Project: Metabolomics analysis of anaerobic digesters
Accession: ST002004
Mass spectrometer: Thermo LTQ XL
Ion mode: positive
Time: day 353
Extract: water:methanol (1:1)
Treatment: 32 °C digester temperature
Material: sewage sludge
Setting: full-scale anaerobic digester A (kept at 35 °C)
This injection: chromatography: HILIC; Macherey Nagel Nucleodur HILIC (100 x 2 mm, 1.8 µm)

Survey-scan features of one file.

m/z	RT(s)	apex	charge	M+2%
305.057	599	2.2e4	-	-
630.668	599	1.9e4	-	-
146.093	599	1.7e4	-	-
605.127	600	3.4e5	1	17
286.106	600	3.0e4	-	-
307.059	600	2.9e4	-	-
414.321	600	2.7e4	-	-
362.105	600	2.1e4	-	-
613.642	600	1.5e4	-	-
268.096	601	5.0e4	-	-
268.082	601	1.1e4	-	-
303.084	602	5.3e4	-	-
320.112	602	2.7e4	-	-
622.655	602	2.5e4	-	-
320.076	602	2.1e4	-	-
458.347	602	1.9e4	-	-
320.012	602	1.8e4	-	-
303.098	602	1.7e4	-	-
303.013	602	1.6e4	-	-
361.121	602	1.5e4	-	-
303.028	602	1.4e4	-	-
82.096	602	1.3e4	-	-
631.667	602	1.0e4	-	-
321.090	603	3.4e4	-	-
643.084	603	1.9e4	-	-
303.017	603	1.7e4	-	-
625.154	603	1.1e4	-	-
305.071	604	1.4e5	-	-
303.041	604	2.9e4	-	-
303.108	604	1.5e4	-	-
288.120	604	1.4e4	-	-
164.106	605	4.5e4	-	-
146.094	605	1.9e4	-	-
279.159	605	1.8e4	-	-
303.116	605	1.6e4	-	-
207.159	605	1.0e4	-	-
286.133	605	9.6e3	-	-
320.101	606	8.3e4	-	-
286.119	606	6.2e4	-	-
189.123	606	2.3e4	-	-
306.075	606	1.4e4	-	-
114.091	606	1.2e4	-	-
303.089	607	2.6e4	-	-
124.094	607	8.1e3	-	-
268.103	608	8.5e4	1	-
164.117	608	2.1e4	-	-
151.096	608	1.3e4	-	-
320.088	609	7.0e4	-	-
370.295	609	2.2e4	-	-
305.076	609	1.8e4	-	-
195.122	609	1.4e4	-	-
288.110	610	2.6e5	1	-
303.085	610	4.5e4	-	-
304.063	610	3.6e4	-	-
320.106	610	2.6e4	-	-
303.144	610	2.2e4	-	-
164.140	610	1.5e4	-	-
306.264	610	1.3e4	-	-
193.143	610	9.9e3	-	-
502.372	611	1.8e4	-	-
164.080	611	1.3e4	-	-
274.274	611	1.3e4	-	-
229.154	612	9.6e3	-	-
341.023	613	3.4e5	-	-
165.109	613	2.6e5	1	-
286.121	613	5.5e4	-	-
286.108	613	5.0e4	-	-
286.106	613	4.8e4	-	-
343.019	613	2.8e4	-	-
401.036	613	1.4e4	-	-
164.106	613	7.0e4	-	-
269.100	613	1.8e4	-	-
60.044	614	3.5e5	-	-
325.072	614	3.1e4	-	-
382.041	615	1.8e4	-	-
165.109	616	2.8e5	1	-
303.060	616	8.6e4	-	-
277.052	616	3.7e4	-	-
170.128	616	2.6e4	-	-
164.049	616	1.7e4	-	-
570.163	618	4.7e4	-	-
364.091	618	2.3e4	-	-
164.171	618	2.1e4	-	-
226.122	618	1.7e4	-	-
286.254	618	1.2e4	-	-
449.216	619	1.5e5	1	-
346.163	619	6.9e4	-	-
192.141	619	6.4e4	-	-
571.218	619	1.3e4	-	-
331.172	619	1.3e4	-	-
346.170	619	1.2e4	-	-
502.372	619	1.1e4	-	-
224.128	619	1.1e4	-	-
523.303	619	7.8e3	-	-
132.102	619	7.7e3	-	-
60.044	620	3.6e5	-	-
263.178	620	6.3e4	-	-
164.106	620	6.0e4	-	-
178.125	620	3.1e4	-	-
146.093	620	2.7e4	-	-
116.070	620	1.9e4	-	-
77.071	620	1.5e4	-	-
123.091	621	1.3e5	-	-
281.189	621	5.2e4	-	-
303.061	621	2.9e4	-	-
378.979	621	1.8e4	-	-
305.087	621	1.5e4	-	-
64.015	621	3.2e5	-	-
330.151	621	3.6e4	-	-
451.213	621	1.5e4	-	-
164.121	621	1.4e4	-	-
268.086	621	1.2e4	-	-
458.347	621	1.1e4	-	-
101.071	622	4.7e4	-	-
158.996	622	3.4e4	-	-
164.116	622	3.0e4	-	-
212.087	622	2.7e4	-	-
158.012	622	1.8e4	-	-
450.220	622	1.8e4	-	-
199.039	622	1.6e4	-	-
347.166	622	1.2e4	-	-
302.305	622	1.1e4	-	-
89.071	622	7.6e3	-	-
74.096	623	8.2e4	-	-
286.122	623	3.8e4	-	-
166.114	623	2.4e4	-	-
242.087	623	2.4e4	-	-
204.141	623	1.8e4	-	-
194.117	623	1.0e4	-	-
289.109	623	9.2e3	-	-
176.139	624	1.8e5	-	-
218.033	624	2.2e4	-	-
77.004	624	1.2e4	-	-
344.158	624	1.1e4	-	-
344.178	624	9.6e3	-	-
166.106	625	2.3e5	1	-
123.091	625	1.5e5	1	-
140.001	625	8.3e4	-	-
609.175	625	5.7e4	1	21
104.992	625	3.6e4	-	-
268.097	625	2.9e4	-	-
196.952	625	2.1e4	-	-
116.071	625	1.4e4	-	-
269.100	625	1.2e4	-	-
553.208	625	1.2e4	-	-
136.940	626	5.6e4	-	-
219.017	626	3.9e4	-	-
246.206	626	3.6e4	-	-
242.284	626	3.5e4	-	-
81.988	626	2.3e4	-	-
150.094	626	1.4e4	-	-
479.276	626	1.2e4	-	-
384.082	626	1.0e4	-	-
286.092	626	9.7e3	-	-
207.159	626	7.4e3	-	-
181.028	627	6.4e4	-	-
286.099	627	2.2e4	-	-
458.636	627	1.7e4	-	-
146.099	627	1.3e4	-	-
260.044	627	1.3e4	-	-
297.159	628	2.2e5	-	-
363.006	628	3.3e4	-	-
286.131	628	1.8e4	-	-
571.167	628	8.3e3	-	-
325.050	629	3.3e5	1	-
450.649	629	1.3e4	-	-
239.099	629	7.7e4	-	-
546.194	629	7.5e4	-	-
541.166	629	4.6e4	-	-
326.068	629	4.2e4	-	-
308.086	629	2.4e4	-	-
125.070	629	1.9e4	-	-
305.157	629	7.5e3	-	-
477.204	630	8.6e4	1	-
499.186	630	7.4e4	-	-
180.978	630	7.0e4	-	-
268.097	630	3.4e4	-	-
222.005	630	2.2e4	-	-
375.251	630	2.2e4	-	-
96.922	630	1.1e4	-	-
165.013	631	3.7e5	-	-
140.068	631	1.7e5	-	-
299.044	631	1.3e5	-	-
568.175	631	8.2e4	-	-
240.106	631	4.4e4	-	-
327.046	631	2.7e4	-	-
563.148	631	2.5e4	-	-
261.079	631	2.4e4	-	-
594.205	631	2.2e4	-	-
122.964	631	1.8e4	-	-
585.131	631	1.4e4	-	-
595.198	631	1.3e4	-	-
347.032	632	1.2e5	-	-
584.150	632	1.1e4	-	-
239.102	633	1.0e5	-	-
261.093	633	9.3e4	-	-
369.014	633	5.4e4	-	-
283.076	633	4.0e4	-	-
308.089	633	2.9e4	-	-
332.074	633	2.8e4	-	-
239.087	633	2.1e4	-	-
543.150	634	5.1e4	-	-
381.047	634	3.7e4	-	-
341.029	634	3.2e4	-	-
239.094	634	2.9e4	-	-
262.084	634	2.4e4	-	-
238.999	634	1.8e4	-	-
242.105	635	2.6e4	-	-
451.017	635	2.3e4	-	-
447.076	636	2.8e5	1	-
239.113	636	7.3e4	-	-
521.168	636	5.8e4	-	-
391.103	636	3.4e4	-	-
460.117	636	2.7e4	-	-
625.154	636	2.1e4	-	-
530.083	636	2.0e4	-	-
204.967	636	1.5e4	-	-
529.078	638	1.3e5	-	-
82.026	638	1.0e5	-	-
104.961	638	7.7e4	-	-
693.087	638	3.7e4	-	-
611.082	639	7.9e4	-	-
164.948	639	2.2e4	-	-
269.126	640	2.2e4	-	-
146.018	641	3.6e5	-	-
187.032	641	3.3e4	-	-
187.011	641	2.5e4	-	-
64.008	642	4.0e4	-	-
353.006	642	3.5e4	-	-
181.028	642	1.3e4	-	-
104.988	643	1.1e5	-	-
64.030	643	3.7e4	-	-
66.149	643	2.1e4	-	-
104.989	643	1.8e5	-	-
105.023	643	9.3e4	-	-
105.007	643	8.1e4	-	-
104.986	643	6.8e4	-	-
105.242	643	1.4e4	-	-
104.743	643	1.3e4	-	-
104.961	644	9.4e4	-	-
186.987	644	6.3e4	-	-
761.018	644	3.9e4	-	-
186.958	644	3.6e4	-	-
104.976	645	1.0e5	-	-
105.008	645	9.6e4	-	-
104.983	645	3.7e4	-	-
62.981	645	3.1e4	-	-
105.014	645	2.5e4	-	-
93.809	645	1.8e4	-	-
268.990	646	8.5e4	-	-
271.002	646	7.4e4	-	-
331.078	646	4.6e4	-	-
350.994	646	3.0e4	-	-
61.310	646	2.4e4	-	-
198.185	646	1.4e4	-	-
597.010	647	2.3e5	1	-
352.005	647	1.9e5	-	-
268.977	647	5.7e4	-	-
268.987	647	5.3e4	-	-
269.019	647	3.2e4	-	-
374.963	647	2.9e4	-	-
308.088	647	2.8e4	-	-
435.010	647	2.8e4	-	-
375.251	647	1.9e4	-	-
121.974	647	1.5e4	-	-
80.948	648	1.1e5	-	-
679.015	648	9.5e4	1	-
269.006	648	8.8e4	-	-
268.984	648	4.1e4	-	-
268.935	648	2.1e4	-	-
269.062	648	1.9e4	-	-
351.010	649	2.8e4	-	-
326.957	649	3.6e4	-	-
530.981	649	1.9e4	-	-
310.099	650	2.6e4	-	-
413.082	650	2.4e4	-	-
311.095	650	1.8e4	-	-
172.979	650	1.6e4	-	-
164.948	651	1.9e4	-	-
269.004	652	1.0e5	-	-
106.996	652	5.5e4	-	-
64.001	652	3.7e4	-	-
286.970	652	2.1e4	-	-
186.975	653	3.1e4	-	-
350.991	653	2.5e4	-	-
194.694	653	1.7e4	-	-
99.360	653	1.4e4	-	-
186.999	654	1.1e5	-	-
244.954	654	1.0e5	-	-
186.987	654	6.6e4	-	-
292.959	654	4.1e4	-	-
186.958	654	2.9e4	-	-
330.062	654	2.7e4	-	-
187.007	655	2.6e4	-	-
268.871	655	2.2e4	-	-
61.310	655	2.1e4	-	-
105.242	655	1.7e4	-	-
104.743	655	1.7e4	-	-
186.983	656	3.3e4	-	-
408.960	656	3.2e4	-	-
508.989	656	2.9e4	-	-
254.982	656	2.1e4	-	-
574.935	656	1.8e4	-	-
164.920	656	1.6e5	-	-
410.930	656	4.9e4	-	-
246.951	656	4.0e4	-	-
128.953	656	3.4e4	-	-
106.045	656	2.1e4	-	-
451.649	656	1.3e4	-	-
246.923	657	1.1e5	-	-
328.927	657	9.9e4	-	-
187.004	658	5.9e4	-	-
269.013	658	4.1e4	-	-
492.932	658	3.4e4	-	-
428.055	658	2.3e4	-	-
156.042	658	1.8e4	-	-
60.044	659	3.1e5	-	-
585.972	659	1.5e4	-	-
142.938	660	1.7e5	-	-
140.068	660	5.5e4	-	-
162.950	660	5.3e4	-	-
269.013	660	2.2e4	-	-
268.992	661	8.4e4	-	-
408.960	661	3.7e4	-	-
413.084	661	3.4e4	-	-
62.981	661	2.5e4	-	-
164.029	661	1.9e4	-	-
226.988	662	5.9e4	-	-
187.003	663	6.1e4	-	-
426.990	663	2.4e4	-	-
463.303	663	2.0e4	-	-
104.990	663	2.3e5	-	-
82.945	663	4.8e4	-	-
328.954	663	1.5e4	-	-
62.981	664	3.3e4	-	-
105.002	664	3.0e4	-	-
490.963	664	1.7e4	-	-
158.996	665	1.3e4	-	-
80.948	666	1.7e5	-	-
426.987	666	4.9e4	-	-
448.978	666	4.9e4	-	-
530.981	667	2.4e4	-	-
121.974	667	2.1e4	-	-
156.042	667	1.9e4	-	-
443.629	669	2.2e4	-	-
164.948	669	1.8e4	-	-
123.091	670	2.5e4	-	-
204.967	670	2.2e4	-	-
187.008	670	2.1e4	-	-
79.989	671	3.5e5	-	-
104.990	671	2.3e5	-	-
105.023	671	5.7e4	-	-
65.012	671	2.2e4	-	-
268.979	671	2.1e4	-	-
186.983	671	2.0e4	-	-
107.967	671	1.8e4	-	-
507.328	671	1.4e4	-	-
494.083	672	1.5e5	-	-
80.948	672	1.4e5	-	-
392.095	672	2.0e4	-	-
451.151	673	3.8e4	2	-
311.095	673	2.3e4	-	-
122.964	673	2.3e4	-	-
173.787	673	1.7e4	-	-
114.091	673	1.3e4	-	-
412.081	674	2.9e5	-	-
576.086	674	6.0e4	-	-
463.626	674	4.0e4	-	-
186.987	674	3.2e4	-	-
308.087	674	3.0e4	-	-
187.011	674	1.3e4	-	-
268.097	675	4.0e4	-	-
451.647	675	2.5e4	-	-
484.124	675	2.5e4	-	-
597.173	676	3.8e4	-	-
326.067	676	3.5e4	-	-
658.091	676	3.4e4	-	-
222.005	676	3.6e4	-	-
371.080	676	2.9e4	-	-
96.921	676	2.0e4	-	-
472.631	676	1.4e4	-	-
165.016	676	1.4e4	-	-
308.102	678	4.6e4	-	-
186.958	678	1.4e4	-	-
450.649	679	8.2e4	-	-
128.953	679	4.2e4	-	-
308.088	679	4.1e4	-	-
452.636	679	3.9e4	2	-
165.109	679	3.5e4	-	-
471.612	679	2.2e4	-	-
414.077	679	2.1e4	-	-
105.117	679	9.4e3	-	-
524.623	680	3.5e4	-	-
447.076	681	1.6e4	-	-
82.945	682	3.7e4	-	-
495.087	682	2.7e4	-	-
106.996	682	2.3e4	-	-
328.927	682	1.5e4	-	-
262.981	683	1.1e5	-	-
452.635	683	6.4e4	-	-
